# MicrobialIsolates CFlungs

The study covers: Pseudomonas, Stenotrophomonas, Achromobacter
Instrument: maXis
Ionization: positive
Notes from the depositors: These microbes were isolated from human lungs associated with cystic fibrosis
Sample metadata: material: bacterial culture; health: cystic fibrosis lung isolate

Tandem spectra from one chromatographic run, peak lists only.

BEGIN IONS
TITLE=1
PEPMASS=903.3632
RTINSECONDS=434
557.1520 9
614.1808 17
615.1738 5
616.1738 100
617.1779 43
618.1921 10
903.3633 41
END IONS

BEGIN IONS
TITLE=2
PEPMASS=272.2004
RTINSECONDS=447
159.0662 21
160.0750 5
172.0744 16
173.0814 7
175.0612 16
184.0751 9
185.0816 6
188.0675 6
270.1815 9
272.1996 100
END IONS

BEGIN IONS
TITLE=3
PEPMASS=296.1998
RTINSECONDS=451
158.0615 11
159.0683 64
160.0711 7
168.0795 14
172.0754 43
184.0738 100
185.0811 67
186.0887 26
198.0952 10
296.2011 99
END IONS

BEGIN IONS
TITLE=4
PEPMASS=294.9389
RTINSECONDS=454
158.0601 14
159.0668 100
160.0754 12
172.0750 76
173.0841 22
184.0740 27
185.0809 24
186.0907 18
196.0774 7
198.0893 9
END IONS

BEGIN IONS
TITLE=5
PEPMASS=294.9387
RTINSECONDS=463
120.0449 13
159.0659 55
160.0741 14
172.0758 100
173.0814 12
184.0767 15
186.0894 10
198.0924 10
229.9570 11
293.1723 9
END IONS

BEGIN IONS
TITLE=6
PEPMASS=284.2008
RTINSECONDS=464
146.0624 26
159.0674 100
160.0732 28
172.0716 59
173.0811 36
174.0568 35
175.0639 45
184.0764 44
186.0907 23
284.1993 71
END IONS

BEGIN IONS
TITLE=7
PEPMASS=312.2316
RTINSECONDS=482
159.0671 35
160.0737 18
172.0751 15
173.0814 10
184.0726 8
186.0889 7
198.0927 4
200.1035 5
310.1778 5
312.2322 100
END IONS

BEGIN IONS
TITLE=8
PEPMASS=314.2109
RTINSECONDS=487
146.0594 13
159.0654 18
172.0749 7
174.0538 10
175.0616 42
186.0504 7
188.0673 16
189.0733 12
312.2303 31
314.2105 100
END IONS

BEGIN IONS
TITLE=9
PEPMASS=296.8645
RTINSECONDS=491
159.0670 100
160.0730 6
168.0761 7
172.0751 37
173.0845 13
184.0753 40
185.0824 42
186.0887 11
198.0918 9
214.1191 13
END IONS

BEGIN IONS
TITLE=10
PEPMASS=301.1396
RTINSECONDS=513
159.0659 3
175.0595 3
245.0789 5
301.1393 100
END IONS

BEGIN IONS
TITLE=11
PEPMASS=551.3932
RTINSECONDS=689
381.2559 16
382.2674 8
551.3912 100
END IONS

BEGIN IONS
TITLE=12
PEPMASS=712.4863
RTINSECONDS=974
95.0864 4
97.1003 4
265.2516 4
280.2603 5
311.2600 5
339.2825 4
575.5025 100
576.5043 12
712.4853 10
END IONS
